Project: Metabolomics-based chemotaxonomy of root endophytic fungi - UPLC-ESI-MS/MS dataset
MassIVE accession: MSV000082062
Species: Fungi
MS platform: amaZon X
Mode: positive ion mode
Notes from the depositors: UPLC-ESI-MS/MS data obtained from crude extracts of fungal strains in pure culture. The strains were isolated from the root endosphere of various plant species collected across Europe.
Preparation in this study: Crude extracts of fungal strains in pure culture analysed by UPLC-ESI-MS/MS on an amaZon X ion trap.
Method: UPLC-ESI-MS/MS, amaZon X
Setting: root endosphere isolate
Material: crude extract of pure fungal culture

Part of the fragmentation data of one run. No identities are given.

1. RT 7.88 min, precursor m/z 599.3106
{"mass": [507.9236, 528.9628, 530.0052, 538.9308, 539.9572, 555.0928, 556.0189, 556.9801, 558.0033, 579.0798, 579.9684, 580.9965, 581.9884, 583.0357], "y": [9, 31, 17, 30, 10, 11, 19, 100, 39, 15, 9, 36, 16, 9]}

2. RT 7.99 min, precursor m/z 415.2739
{"mass": [117.0227, 119.0431, 120.0594, 126.9511, 133.0239, 151.0770, 246.9042, 258.9371, 276.9861, 278.9528, 294.9186, 396.9570], "y": [4, 100, 10, 7, 12, 4, 5, 4, 10, 7, 21, 11]}

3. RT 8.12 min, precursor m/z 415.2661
{"mass": [119.0252, 120.0523, 126.9346, 133.0013, 134.0674, 151.0533, 187.8971, 246.9493, 276.9077, 278.9649, 294.9672, 397.0116], "y": [100, 8, 6, 13, 3, 3, 3, 7, 5, 4, 14, 18]}

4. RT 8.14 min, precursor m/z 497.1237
{"mass": [191.8962, 322.8614, 379.7724, 406.9048, 414.9187, 416.0322, 418.1622, 436.9924, 451.0606, 462.0253, 476.0239, 477.0572, 478.2137, 478.8699], "y": [32, 57, 20, 17, 45, 76, 17, 21, 17, 17, 20, 100, 52, 21]}

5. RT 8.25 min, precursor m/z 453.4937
{"mass": [187.0219, 188.0425, 197.0533, 198.9997, 212.0034, 213.0952, 225.0123, 226.0498, 227.0010, 229.1113, 355.0425, 356.0147, 435.0858, 436.0696], "y": [78, 19, 12, 13, 37, 10, 14, 21, 17, 8, 100, 25, 10, 15]}

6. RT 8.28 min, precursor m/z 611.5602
{"mass": [512.9998, 523.0343, 541.0344, 542.0319, 550.9902, 565.0223, 565.9983, 567.0613, 568.9990, 583.0266, 593.0394, 594.0553, 595.9998, 596.9987], "y": [6, 7, 100, 31, 9, 13, 6, 6, 5, 10, 17, 6, 30, 10]}

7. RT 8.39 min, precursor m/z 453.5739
{"mass": [158.9548, 175.0357, 175.9911, 187.0566, 212.0431, 227.0678, 229.0533, 279.0560, 285.0771, 355.1615, 434.0309, 435.0632, 436.0370, 437.1285], "y": [5, 100, 7, 11, 5, 12, 13, 4, 6, 7, 6, 13, 26, 4]}

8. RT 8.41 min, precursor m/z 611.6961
{"mass": [522.9659, 540.9825, 550.9774, 554.0562, 555.0748, 565.0109, 574.9910, 581.9807, 583.0178, 583.9342, 591.2930, 592.9946, 594.0369, 595.0149], "y": [21, 63, 29, 20, 25, 23, 20, 28, 62, 19, 18, 100, 47, 32]}

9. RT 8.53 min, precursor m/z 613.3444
{"mass": [493.9742, 521.9598, 522.9832, 524.9854, 526.0031, 543.0601, 553.0217, 554.0201, 567.0470, 571.0318, 571.9987, 585.0796, 595.0245, 595.9990], "y": [4, 10, 3, 6, 3, 4, 52, 19, 4, 100, 33, 5, 8, 3]}

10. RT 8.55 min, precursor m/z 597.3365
{"mass": [536.9940, 538.9885, 550.9999, 555.0124, 556.0215, 565.1047, 568.0500, 569.0135, 577.0416, 578.2370, 578.9923, 579.8734, 580.3105, 581.0680], "y": [18, 5, 6, 100, 33, 9, 4, 7, 10, 5, 16, 5, 5, 7]}

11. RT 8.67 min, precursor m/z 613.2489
{"mass": [521.8994, 551.0355, 552.9905, 554.0189, 565.0421, 566.9841, 569.0382, 570.0986, 571.0150, 572.0013, 593.0653, 594.0588, 595.0410, 596.0131], "y": [11, 13, 56, 18, 10, 11, 33, 11, 100, 32, 40, 15, 61, 14]}

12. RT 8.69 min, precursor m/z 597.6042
{"mass": [538.9473, 554.0740, 555.0194, 556.0289, 556.9354, 580.9930], "y": [3, 40, 100, 30, 5, 3]}

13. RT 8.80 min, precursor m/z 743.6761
{"mass": [394.9094, 483.0781, 509.1063, 539.1237, 540.1193, 541.1010, 551.1522, 567.1676, 569.1862, 570.1793, 683.3616, 713.3655, 714.3860, 725.4191], "y": [8, 9, 10, 37, 11, 7, 8, 12, 57, 16, 17, 100, 33, 10]}

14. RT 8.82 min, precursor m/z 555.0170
{"mass": [468.9137, 470.9377, 471.9725, 480.8280, 496.9437, 497.9172, 508.9928, 513.0425, 522.9643, 536.1353, 536.9537, 537.9998, 539.0580, 540.0028], "y": [88, 100, 37, 17, 18, 24, 15, 54, 18, 16, 64, 38, 19, 25]}

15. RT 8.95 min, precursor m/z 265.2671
{"mass": [100.9823, 107.0240, 109.1043, 116.9593, 118.9281, 120.9059, 162.9465, 167.0149, 177.0881, 187.0686, 190.9906, 194.0744, 194.9251, 195.0885], "y": [80, 32, 31, 29, 30, 30, 50, 49, 100, 28, 27, 78, 38, 42]}

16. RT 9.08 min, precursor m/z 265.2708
{"mass": [106.9783, 116.9838, 121.1043, 131.1244, 135.1253, 137.8969, 148.8970, 159.0478, 163.0582, 166.9377, 173.0218, 177.0293, 193.9157, 194.8343], "y": [17, 15, 16, 41, 22, 17, 11, 12, 100, 51, 26, 27, 13, 30]}

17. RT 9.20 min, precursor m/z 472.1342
{"mass": [191.0992, 227.0620, 229.0954, 247.0423, 285.0585, 289.9328, 291.9464, 303.0864, 311.0972, 313.9614, 436.0582, 437.0811, 454.1007, 455.0595], "y": [13, 13, 30, 10, 7, 16, 10, 12, 7, 7, 78, 28, 100, 17]}

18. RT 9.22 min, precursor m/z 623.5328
{"mass": [270.1385, 349.0267, 468.9738, 508.0076, 528.9349, 578.9268, 581.0006, 591.0122, 603.1334, 603.3730, 604.3974, 605.2228, 606.1808, 621.4233], "y": [10, 13, 11, 12, 14, 14, 11, 11, 19, 25, 17, 27, 22, 100]}

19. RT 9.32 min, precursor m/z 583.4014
{"mass": [507.8806, 522.9960, 525.9607, 541.0179, 541.9888, 542.9939, 549.9849, 565.0145, 565.9873, 566.9999], "y": [2, 7, 4, 100, 28, 7, 3, 52, 15, 4]}

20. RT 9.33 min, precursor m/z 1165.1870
{"mass": [540.9904, 565.0996, 583.0289], "y": [6, 3, 100]}

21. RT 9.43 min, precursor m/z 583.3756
{"mass": [300.9016, 507.9346, 522.9863, 537.0085, 541.0092, 542.0272, 542.9637, 549.9741, 550.9855, 552.9673, 554.9590, 564.9730, 566.0149, 567.0013], "y": [7, 3, 8, 7, 100, 32, 5, 5, 8, 4, 3, 88, 29, 6]}

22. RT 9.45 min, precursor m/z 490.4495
{"mass": [229.9962, 248.0199, 255.9618, 273.9649, 291.9946, 298.0371, 315.9998, 436.1361, 437.1226, 454.1785, 455.1306, 470.2252, 472.1491, 473.1421], "y": [3, 2, 5, 2, 3, 2, 3, 19, 8, 97, 32, 3, 100, 32]}

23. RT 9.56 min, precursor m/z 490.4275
{"mass": [179.9862, 293.0831, 345.9639, 359.0175, 436.0695, 437.1208, 452.0370, 454.1726, 455.1042, 470.1281, 470.8123, 471.1705, 472.1660, 473.0692], "y": [12, 10, 4, 6, 14, 7, 4, 61, 20, 16, 5, 51, 100, 25]}

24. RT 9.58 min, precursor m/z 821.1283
{"mass": [317.0491, 376.0410, 377.0083, 378.0201, 379.0147, 436.0234, 437.0000, 438.0222, 438.9870, 698.3236, 699.3308, 758.4088, 759.2131, 761.4578], "y": [14, 100, 65, 15, 32, 16, 61, 10, 43, 22, 6, 6, 6, 7]}

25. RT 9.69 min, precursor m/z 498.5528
{"mass": [144.0379, 236.0405, 456.9359, 457.9694, 480.2317, 481.2404], "y": [2, 11, 11, 3, 100, 30]}

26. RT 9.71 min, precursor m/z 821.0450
{"mass": [476.1213, 635.2919, 659.3111, 721.2012, 722.4921, 739.4476, 740.5124, 759.2892, 777.3207, 778.2083, 800.3115, 801.4130, 802.4237, 803.3369], "y": [87, 46, 77, 41, 44, 100, 58, 49, 88, 48, 39, 94, 79, 44]}

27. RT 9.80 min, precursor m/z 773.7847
{"mass": [383.9429, 412.9273, 413.9678, 598.1711, 609.1240, 610.1343, 713.2688, 714.2634, 725.2963, 742.3312, 743.3030, 744.2815, 754.3140, 755.3354], "y": [12, 16, 18, 12, 41, 28, 29, 12, 19, 100, 94, 29, 12, 13]}

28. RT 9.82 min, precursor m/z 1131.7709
{"mass": [412.9669, 609.1992, 610.1565, 724.2479, 740.4217, 742.3246, 743.3045, 754.3339, 757.2906, 770.4039, 771.3859, 772.2783, 772.8475, 773.3273], "y": [9, 22, 12, 7, 5, 48, 9, 4, 7, 13, 10, 100, 5, 26]}

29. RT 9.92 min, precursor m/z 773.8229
{"mass": [412.9377, 413.9506, 415.9807, 609.1223, 610.0988, 713.2980, 724.3492, 725.3010, 742.3166, 743.3034, 744.3536, 754.2834, 755.3605, 771.4890], "y": [22, 20, 14, 58, 40, 21, 16, 16, 100, 90, 35, 31, 27, 56]}

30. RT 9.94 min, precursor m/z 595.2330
{"mass": [297.0195, 297.9357, 298.9326], "y": [12, 100, 15]}

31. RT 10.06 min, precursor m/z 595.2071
{"mass": [242.9515, 279.9261, 282.9407, 287.0356, 296.9076, 297.8955, 298.9125, 302.9677, 330.9498, 469.0653, 523.1901, 575.2873, 577.1254], "y": [2, 3, 3, 3, 14, 100, 18, 3, 4, 6, 5, 7, 4]}

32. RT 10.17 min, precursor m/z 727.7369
{"mass": [243.0149, 287.0118, 315.0346, 331.0687, 375.0344, 435.0500, 463.1090, 464.1010, 479.1047, 507.1521, 601.2880, 602.2843, 641.2890, 642.2991], "y": [10, 8, 10, 7, 18, 13, 39, 7, 23, 8, 31, 9, 100, 32]}

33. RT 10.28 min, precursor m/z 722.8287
{"mass": [279.0493, 291.0899, 292.0086, 309.0034, 335.1144, 435.0857, 579.2284, 617.3516, 661.2725, 690.2203, 702.5234, 703.2396, 705.3680, 706.3983], "y": [5, 13, 6, 4, 9, 4, 5, 4, 5, 4, 4, 7, 100, 26]}

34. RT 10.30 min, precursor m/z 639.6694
{"mass": [271.1347, 286.9631, 374.9910, 391.0096, 419.0270, 513.1772, 514.1427, 553.1995, 554.2427, 591.0541, 619.1931, 620.3557, 621.1140, 622.3226], "y": [15, 26, 42, 18, 16, 55, 14, 100, 12, 14, 14, 23, 17, 16]}

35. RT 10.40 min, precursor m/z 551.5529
{"mass": [183.0633, 198.8691, 215.0516, 287.0131, 330.9879, 424.9922, 426.0114, 435.9923, 465.1359, 466.0078, 509.0252, 515.0537, 531.1710, 534.9990], "y": [17, 15, 15, 44, 15, 100, 32, 14, 72, 14, 68, 16, 37, 28]}

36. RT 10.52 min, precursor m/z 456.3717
{"mass": [170.0054, 217.1207, 229.0437, 231.1440, 232.0531, 248.0129, 269.1111, 291.9859, 294.0153, 344.0399, 368.0338, 420.1027, 438.0963, 439.0638], "y": [2, 3, 4, 21, 3, 2, 2, 4, 5, 3, 3, 4, 100, 25]}

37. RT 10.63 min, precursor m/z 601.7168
{"mass": [275.0350, 276.0048, 299.0151, 323.1126, 340.2722, 341.0890, 342.0841, 388.0245, 406.0466, 407.0482, 446.0055, 488.1367, 573.3154, 574.3321], "y": [8, 2, 4, 4, 2, 18, 4, 3, 29, 3, 2, 5, 100, 35]}

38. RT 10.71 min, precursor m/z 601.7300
{"mass": [275.0350, 323.0516, 341.0892, 342.0670, 388.0872, 406.0890, 407.0994, 446.1393, 488.0466, 489.1288, 545.7230, 573.3089, 574.3116, 583.3006], "y": [10, 2, 18, 4, 4, 23, 6, 5, 6, 2, 3, 100, 33, 4]}

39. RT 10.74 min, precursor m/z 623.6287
{"mass": [345.0068, 424.0591, 425.1247, 464.1540, 491.2024, 510.1799, 511.1588, 537.1824, 538.2444, 580.9269, 582.0766, 595.0648, 605.0474, 606.0718], "y": [48, 89, 18, 20, 13, 92, 16, 75, 33, 35, 17, 14, 100, 41]}

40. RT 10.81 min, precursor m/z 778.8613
{"mass": [266.0222, 284.0021, 355.9805, 356.9960, 373.9789, 384.0215, 385.0426, 517.1149, 518.1267, 545.1562, 546.1467, 617.2324, 618.2055, 619.2171], "y": [10, 3, 44, 10, 5, 27, 7, 20, 4, 9, 3, 100, 33, 6]}

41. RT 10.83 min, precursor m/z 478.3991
{"mass": [191.8962, 217.9063, 246.9294, 247.9218, 259.9158, 269.9410, 297.9430, 311.8909, 335.9517, 337.9623, 353.9299, 354.9860, 355.9728, 460.0607], "y": [100, 42, 24, 35, 23, 40, 17, 39, 45, 19, 97, 22, 36, 60]}

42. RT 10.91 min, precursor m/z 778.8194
{"mass": [265.9649, 355.9972, 356.9832, 384.0092, 435.1655, 517.1342, 518.1028, 545.1499, 617.2725, 618.2513, 696.4883, 697.4449, 698.4666, 759.3768], "y": [10, 42, 11, 21, 21, 23, 8, 11, 100, 29, 10, 26, 11, 11]}

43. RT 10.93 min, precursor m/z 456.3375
{"mass": [231.0995, 232.0747, 287.1042, 291.9778, 293.9922, 344.0797, 360.0708, 386.0189, 413.9854, 420.0389, 436.1552, 437.1198, 438.0739, 439.0436], "y": [25, 5, 3, 3, 4, 3, 2, 3, 2, 3, 8, 4, 100, 25]}

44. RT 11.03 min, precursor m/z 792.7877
{"mass": [266.0205, 369.9969, 371.0127, 384.0117, 384.9731, 531.1659, 532.1315, 545.1378, 559.1486, 560.1805, 631.2472, 632.2479, 645.2742, 646.2864], "y": [9, 51, 10, 57, 14, 83, 21, 16, 65, 17, 100, 34, 35, 12]}

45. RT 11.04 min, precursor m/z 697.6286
{"mass": [405.0564, 417.1515, 423.1704, 435.1204, 436.0718, 452.8701, 453.1172, 454.0492, 588.2582, 615.3180, 616.3154, 667.2532, 679.0856, 679.4312], "y": [8, 6, 10, 74, 11, 6, 29, 8, 6, 100, 41, 5, 5, 8]}

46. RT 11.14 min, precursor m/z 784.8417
{"mass": [233.9834, 244.0546, 245.0161, 261.9913, 262.9879, 362.0231, 441.0970, 494.9288, 523.0880, 540.7205, 541.1163, 542.1156, 623.1785, 756.3699], "y": [8, 56, 7, 100, 14, 8, 6, 5, 18, 6, 6, 5, 8, 5]}

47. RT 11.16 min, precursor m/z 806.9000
{"mass": [265.9899, 268.0466, 283.9948, 384.0108, 384.9939, 385.9681, 402.0360, 545.1666, 546.1718, 547.1599, 645.2714, 646.2506, 647.3084, 787.3388], "y": [13, 3, 7, 100, 19, 5, 5, 46, 14, 3, 100, 32, 6, 2]}

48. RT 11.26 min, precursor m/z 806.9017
{"mass": [265.9788, 267.0142, 284.0173, 384.0165, 384.9903, 386.0533, 402.0061, 545.1807, 546.1680, 563.2090, 645.2861, 646.2414, 647.3492, 786.4227], "y": [13, 2, 6, 90, 21, 3, 5, 39, 12, 2, 100, 25, 5, 5]}

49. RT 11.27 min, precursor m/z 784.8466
{"mass": [234.0289, 244.0052, 245.0198, 262.0352, 262.9987, 280.0196, 362.0187, 495.0379, 523.1240, 541.1061, 623.2519, 624.2142, 756.3971, 757.3849], "y": [12, 46, 8, 100, 11, 6, 14, 5, 29, 16, 11, 5, 15, 6]}

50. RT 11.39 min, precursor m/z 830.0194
{"mass": [244.0432, 245.0088, 262.0424, 263.0677, 362.0120, 523.1271, 524.1552, 540.7054, 541.0921, 542.0815, 756.4457, 784.4083, 785.3585, 824.4353], "y": [22, 3, 21, 3, 2, 5, 3, 4, 16, 4, 4, 100, 37, 2]}

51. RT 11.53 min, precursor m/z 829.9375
{"mass": [244.0401, 244.9955, 262.0079, 263.0505, 362.0880, 494.8652, 523.1097, 540.8367, 541.1880, 750.3951, 784.4044, 785.3082], "y": [23, 3, 23, 3, 3, 3, 7, 6, 9, 15, 100, 35]}

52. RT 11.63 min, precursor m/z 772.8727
{"mass": [266.0006, 283.9895, 350.0545, 351.0235, 384.0256, 385.0395, 511.1320, 512.1321, 545.1562, 611.2931, 612.3000, 613.3062, 645.2928, 646.2941], "y": [12, 5, 46, 9, 100, 24, 27, 7, 19, 98, 25, 5, 47, 14]}

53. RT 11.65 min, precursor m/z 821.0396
{"mass": [265.9627, 280.0231, 284.0429, 384.0434, 385.0117, 398.0018, 399.0289, 400.0414, 545.1552, 559.1706, 560.1702, 659.3156, 660.2959, 661.3170], "y": [6, 7, 3, 30, 8, 66, 14, 2, 11, 25, 8, 100, 33, 6]}

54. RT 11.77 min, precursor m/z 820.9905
{"mass": [266.0234, 280.0072, 384.0388, 385.0321, 398.0435, 399.0109, 545.1660, 559.1860, 560.1855, 561.1406, 659.3135, 660.2657, 661.2788, 739.4421], "y": [7, 6, 25, 5, 61, 14, 10, 21, 8, 3, 100, 25, 8, 4]}

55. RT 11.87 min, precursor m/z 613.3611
{"mass": [313.1729, 397.0711, 398.0728, 423.1645, 425.1130, 451.2208, 452.1478, 531.1567, 532.1035, 567.0790, 567.3441, 593.2442, 595.3231, 596.2966], "y": [10, 100, 11, 37, 11, 71, 22, 27, 25, 12, 21, 16, 18, 19]}

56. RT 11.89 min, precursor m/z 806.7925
{"mass": [266.0213, 284.0255, 384.0049, 385.0240, 545.1646, 546.1889, 645.3033, 646.2907, 647.2908, 695.3921, 707.5037, 723.3911, 725.5091, 785.3481], "y": [15, 6, 84, 20, 49, 9, 100, 31, 6, 12, 5, 6, 10, 5]}

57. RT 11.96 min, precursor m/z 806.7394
{"mass": [266.0075, 384.0472, 385.0300, 402.0590, 545.1813, 546.1807, 645.2971, 646.2593, 647.2940, 723.4185, 724.4656, 770.3592, 785.3918, 786.3983], "y": [15, 87, 24, 4, 35, 13, 100, 27, 7, 12, 10, 5, 4, 6]}

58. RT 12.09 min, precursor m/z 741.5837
{"mass": [405.1346, 411.0944, 421.1344, 433.1235, 435.0695, 451.1175, 452.0162, 469.1726, 573.7966, 705.4980, 709.3224, 721.5117, 722.3804, 723.4156], "y": [22, 15, 23, 48, 14, 100, 16, 15, 14, 24, 16, 27, 38, 64]}

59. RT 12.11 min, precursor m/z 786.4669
{"mass": [244.0428, 261.9750, 265.9675, 364.0488, 384.0393, 384.9929, 435.1224, 525.1820, 526.1874, 545.1716, 625.2991, 626.2737, 645.2721, 646.3123], "y": [9, 14, 16, 33, 100, 19, 19, 33, 10, 13, 93, 17, 39, 11]}

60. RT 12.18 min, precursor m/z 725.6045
{"mass": [377.1410, 405.0935, 417.1080, 423.1448, 435.1355, 436.1058, 453.1719, 677.5167, 689.4566, 695.3490, 706.5853, 706.9523, 707.2667, 707.5496], "y": [3, 14, 15, 15, 100, 10, 44, 3, 6, 5, 4, 3, 3, 14]}

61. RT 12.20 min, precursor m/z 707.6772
{"mass": [269.0563, 281.1609, 295.0770, 377.0895, 399.1569, 405.1050, 417.1326, 435.1542, 436.1013, 453.1711, 631.4189, 671.4715, 689.3948, 690.4333], "y": [8, 6, 11, 11, 16, 16, 62, 100, 12, 15, 11, 8, 69, 19]}

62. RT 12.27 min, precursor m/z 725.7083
{"mass": [277.0410, 377.1071, 405.1590, 417.1794, 423.1349, 435.1298, 436.1264, 453.1432, 454.1647, 689.5645, 695.1633, 707.1874, 707.5450, 708.1957], "y": [4, 5, 12, 19, 13, 100, 11, 51, 9, 8, 5, 7, 17, 4]}

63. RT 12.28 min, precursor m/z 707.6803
{"mass": [263.0690, 277.0323, 295.0720, 377.0826, 399.1516, 405.1511, 417.1647, 435.1272, 436.0466, 453.2094, 671.5289, 688.8815, 689.4649, 690.3658], "y": [9, 6, 9, 15, 19, 20, 73, 100, 12, 26, 13, 11, 78, 14]}

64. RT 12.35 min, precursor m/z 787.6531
{"mass": [277.0553, 393.1476, 399.1258, 405.1839, 409.1367, 417.1373, 435.1538, 436.1331, 453.1477, 671.4923, 689.4575, 706.2759, 706.8254, 707.4503], "y": [7, 8, 9, 7, 20, 16, 100, 12, 25, 8, 29, 5, 9, 66]}

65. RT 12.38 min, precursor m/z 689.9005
{"mass": [235.0799, 263.0818, 265.0807, 279.0665, 399.1189, 400.1516, 417.1582, 418.1202, 419.1230, 435.1097, 631.3521, 670.4437, 671.4758, 672.5101], "y": [7, 8, 41, 13, 42, 8, 100, 18, 10, 36, 8, 10, 24, 10]}

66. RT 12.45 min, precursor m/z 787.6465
{"mass": [277.0744, 393.1553, 399.1071, 405.1772, 409.1502, 417.1419, 435.1469, 436.1683, 453.1437, 645.5215, 671.5117, 689.4382, 707.4486, 708.1962], "y": [6, 9, 5, 7, 19, 15, 100, 14, 22, 5, 6, 27, 62, 6]}

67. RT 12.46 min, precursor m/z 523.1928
{"mass": [203.0529, 315.0863, 316.0671, 316.3058, 326.7713, 333.2103, 377.2092, 395.3673, 440.8065, 441.7674, 485.8028, 504.4395, 505.0853, 506.0216], "y": [35, 100, 26, 47, 17, 29, 24, 60, 23, 18, 41, 32, 21, 28]}

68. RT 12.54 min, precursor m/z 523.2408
{"mass": [242.0533, 283.0672, 315.0546, 316.1198, 324.0826, 423.2198, 439.9917, 440.9507, 441.1977, 441.9308, 442.1255, 485.0856, 493.2718, 507.2333], "y": [26, 54, 49, 100, 46, 41, 47, 55, 66, 52, 35, 29, 30, 29]}

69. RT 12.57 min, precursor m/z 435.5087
{"mass": [194.9885, 251.0448, 277.0805, 278.0413, 279.1119, 341.1014, 375.1158, 393.0526, 394.0629, 399.1256, 405.1431, 406.1425, 417.1830, 418.0783], "y": [23, 87, 86, 20, 22, 23, 27, 46, 22, 41, 93, 32, 100, 25]}

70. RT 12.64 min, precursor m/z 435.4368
{"mass": [195.0169, 249.0499, 251.0026, 263.0070, 265.0496, 277.0800, 291.0574, 315.1064, 341.0823, 393.1018, 394.0761, 399.1567, 405.1371, 417.1494], "y": [20, 33, 100, 18, 18, 80, 27, 20, 20, 35, 26, 24, 88, 88]}

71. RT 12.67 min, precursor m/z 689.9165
{"mass": [249.0581, 265.0585, 279.1064, 295.0612, 359.1054, 399.1321, 400.1698, 417.1017, 418.0860, 419.1321, 435.1185, 669.6912, 670.4846, 671.5670], "y": [9, 52, 12, 12, 9, 46, 9, 100, 22, 13, 31, 13, 9, 33]}

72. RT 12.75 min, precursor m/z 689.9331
{"mass": [265.0653, 267.1661, 279.0352, 399.0821, 400.1706, 417.1242, 418.1481, 419.0794, 435.1108, 607.0707, 656.3074, 669.7116, 671.4567, 672.5611], "y": [50, 6, 13, 36, 8, 100, 17, 16, 32, 9, 7, 9, 37, 13]}

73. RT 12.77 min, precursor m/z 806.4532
{"mass": [266.0000, 384.0291, 385.0425, 435.1700, 436.1291, 453.1664, 545.1653, 645.3081, 646.3020, 695.2022, 707.4509, 725.3667, 726.4453, 787.3978], "y": [17, 92, 20, 85, 21, 23, 42, 100, 36, 16, 41, 100, 27, 20]}

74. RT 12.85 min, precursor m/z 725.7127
{"mass": [251.1119, 377.1827, 387.1335, 405.1575, 417.1513, 423.1457, 435.1483, 436.1642, 453.1213, 454.0750, 641.1799, 689.5258, 695.3322, 707.4352], "y": [3, 4, 4, 18, 14, 11, 100, 8, 49, 8, 4, 4, 12, 12]}

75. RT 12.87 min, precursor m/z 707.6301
{"mass": [295.0834, 377.0289, 399.1164, 405.1299, 417.1375, 435.1318, 436.1367, 453.1764, 577.2360, 631.3976, 671.5170, 688.4393, 689.4249, 690.4613], "y": [6, 7, 18, 15, 63, 100, 9, 13, 7, 8, 8, 8, 70, 7]}

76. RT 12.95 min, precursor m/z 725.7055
{"mass": [315.0029, 325.1645, 405.2052, 417.1655, 423.1292, 435.1427, 453.1353, 454.2198, 511.2267, 609.3762, 689.4263, 695.2473, 707.1773, 707.4036], "y": [6, 6, 19, 15, 29, 100, 52, 7, 9, 6, 8, 6, 12, 8]}

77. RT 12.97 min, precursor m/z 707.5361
{"mass": [281.0948, 295.0735, 359.1230, 377.1159, 399.1365, 405.1549, 417.1552, 435.1360, 453.1359, 631.4392, 671.4819, 687.4087, 689.4631, 705.4988], "y": [7, 8, 12, 8, 27, 15, 73, 100, 12, 12, 9, 7, 66, 75]}

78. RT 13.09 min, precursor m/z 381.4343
{"mass": [105.0478, 161.0199, 195.0518, 196.0845, 211.9903, 240.0098, 264.9645, 278.9587, 295.1462, 311.0216, 337.9581, 353.1421], "y": [12, 29, 18, 14, 100, 5, 88, 50, 39, 80, 37, 11]}

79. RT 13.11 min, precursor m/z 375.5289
{"mass": [133.0214, 158.9996, 197.0529, 219.0843, 233.9928, 235.0203, 249.0254, 249.9605, 251.0767, 251.8968, 277.0609, 278.0879, 318.9908, 356.8348], "y": [14, 15, 16, 29, 21, 13, 100, 19, 25, 17, 43, 42, 16, 18]}

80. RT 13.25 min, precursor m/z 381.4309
{"mass": [116.1381, 157.0854, 157.9902, 158.9277, 161.0457, 172.1289, 185.1469, 198.0186, 251.0856, 251.9777, 254.2092, 267.2094, 295.0844, 341.1780], "y": [27, 41, 37, 37, 38, 32, 43, 54, 49, 56, 26, 100, 43, 28]}

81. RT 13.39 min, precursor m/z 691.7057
{"mass": [309.2189, 311.0472, 314.9503, 353.0315, 393.1208, 409.1091, 417.1885, 646.3418, 647.3678, 671.4267, 672.4016, 674.3932, 675.2166, 675.4543], "y": [60, 19, 22, 25, 20, 18, 26, 35, 26, 38, 35, 100, 28, 20]}

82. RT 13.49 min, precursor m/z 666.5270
{"mass": [309.0934, 353.0210, 380.2341, 442.1785, 505.2666, 581.9656, 583.0013, 584.0187, 605.4203, 608.3881, 646.4563, 648.1840, 649.2427, 664.4965], "y": [65, 71, 69, 52, 67, 89, 51, 75, 49, 100, 64, 65, 53, 70]}

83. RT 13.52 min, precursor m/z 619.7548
{"mass": [309.2981, 320.1664, 321.1693, 336.9956, 425.1007, 435.1660, 449.0334, 475.2419, 485.0395, 489.2375, 601.3839, 602.3881, 603.3787, 617.4861], "y": [100, 24, 17, 17, 16, 26, 32, 24, 20, 22, 41, 29, 44, 64]}

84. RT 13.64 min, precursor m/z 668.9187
{"mass": [283.1796, 284.1568, 311.1543, 312.1865, 479.2255, 480.2258, 631.4252], "y": [81, 12, 100, 14, 3, 2, 2]}

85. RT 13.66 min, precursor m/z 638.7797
{"mass": [283.1452, 284.1529, 311.1395, 312.1934, 413.1180, 555.0830, 618.3721, 619.3339], "y": [85, 14, 100, 11, 2, 3, 2, 2]}

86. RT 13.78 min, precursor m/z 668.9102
{"mass": [283.1706, 311.2247, 316.9645, 367.0550, 369.2329, 419.0054, 425.0909, 426.0551, 479.2050, 480.2384, 585.0962, 622.4513, 648.5354, 649.3933], "y": [85, 77, 27, 23, 24, 33, 100, 34, 100, 38, 28, 25, 41, 27]}

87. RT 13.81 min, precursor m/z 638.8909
{"mass": [283.1036, 311.0949, 355.0792, 358.0700, 375.1160, 380.1637, 413.1537, 496.2409, 571.2311, 579.3510, 619.3778, 620.4098, 620.8003, 621.4659], "y": [74, 69, 32, 34, 35, 35, 32, 30, 100, 61, 61, 54, 32, 51]}

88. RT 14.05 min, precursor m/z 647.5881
{"mass": [262.9875, 379.1748, 389.1416, 419.0173, 420.0660, 420.8895, 463.1539, 464.1189, 513.1910, 514.2645, 560.1484, 629.4462, 642.3218, 645.3660], "y": [16, 7, 8, 56, 17, 6, 9, 5, 100, 21, 5, 8, 6, 13]}

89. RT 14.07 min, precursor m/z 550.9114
{"mass": [206.9912, 243.0798, 298.2317, 299.0784, 299.2591, 377.1434, 378.3767, 379.1498, 426.1155, 433.0884, 480.1468, 505.2421, 505.4803, 507.0853], "y": [8, 19, 100, 15, 20, 8, 12, 8, 9, 8, 7, 15, 10, 11]}

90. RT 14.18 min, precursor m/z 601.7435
{"mass": [264.9875, 371.0656, 404.2494, 415.0160, 419.1327, 475.1160, 515.2524, 540.2137, 541.7065, 557.2864, 564.2198, 582.5613, 583.4098, 584.3840], "y": [16, 13, 18, 15, 13, 15, 16, 14, 20, 13, 17, 100, 23, 31]}

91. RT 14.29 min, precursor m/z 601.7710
{"mass": [213.8974, 379.1154, 403.0851, 415.7419, 473.8682, 518.9636, 531.1558, 539.8963, 541.3040, 543.0821, 582.4674, 583.2806, 583.4623, 585.3395], "y": [12, 10, 9, 11, 10, 17, 9, 9, 9, 10, 100, 14, 17, 8]}
